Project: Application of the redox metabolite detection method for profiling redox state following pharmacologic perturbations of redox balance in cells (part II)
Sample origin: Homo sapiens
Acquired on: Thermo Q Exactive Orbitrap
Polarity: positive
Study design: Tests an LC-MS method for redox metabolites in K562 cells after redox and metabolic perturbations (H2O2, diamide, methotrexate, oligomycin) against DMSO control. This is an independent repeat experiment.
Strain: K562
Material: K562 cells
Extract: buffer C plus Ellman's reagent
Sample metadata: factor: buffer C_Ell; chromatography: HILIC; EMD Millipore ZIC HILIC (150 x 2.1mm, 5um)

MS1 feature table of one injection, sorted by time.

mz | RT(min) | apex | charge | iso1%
339.041 | 14.43 | 1.0e5 | - | -
408.188 | 14.43 | 7.6e4 | - | -
558.986 | 14.43 | 7.1e4 | - | -
539.992 | 14.43 | 7.0e4 | - | -
120.065 | 14.43 | 6.0e4 | - | -
277.198 | 14.46 | 6.0e5 | - | -
317.059 | 14.46 | 3.4e5 | - | -
714.474 | 14.46 | 2.1e5 | - | -
779.516 | 14.46 | 1.4e5 | - | -
621.442 | 14.46 | 1.3e5 | - | -
234.185 | 14.46 | 1.1e5 | - | -
259.074 | 14.46 | 1.1e5 | - | -
240.142 | 14.46 | 1.0e5 | - | -
203.183 | 14.46 | 1.0e5 | - | -
828.255 | 14.46 | 1.0e5 | - | -
659.900 | 14.46 | 9.2e4 | - | -
244.190 | 14.46 | 8.2e4 | - | -
198.097 | 14.46 | 7.8e4 | - | -
333.024 | 14.46 | 6.9e4 | - | -
251.185 | 14.46 | 6.1e4 | - | -
325.046 | 14.46 | 6.1e4 | - | -
238.180 | 14.46 | 5.7e4 | - | -
153.091 | 14.46 | 4.8e4 | - | -
252.162 | 14.50 | 1.6e5 | - | -
208.169 | 14.50 | 1.0e5 | - | -
214.098 | 14.50 | 7.9e4 | - | -
100.112 | 14.50 | 6.7e4 | - | -
146.159 | 14.50 | 6.1e4 | - | -
621.568 | 14.53 | 1.6e5 | - | -
779.789 | 14.53 | 1.2e5 | - | -
723.974 | 14.53 | 1.1e5 | - | -
266.966 | 14.53 | 1.0e5 | - | -
157.108 | 14.53 | 9.2e4 | - | -
172.133 | 14.53 | 6.5e4 | - | -
341.002 | 14.53 | 6.4e4 | - | -
167.106 | 14.53 | 6.3e4 | - | -
223.063 | 14.53 | 4.9e4 | - | -
828.420 | 14.57 | 8.6e4 | - | -
148.060 | 14.57 | 6.9e4 | - | -
659.824 | 14.61 | 1.0e5 | - | -
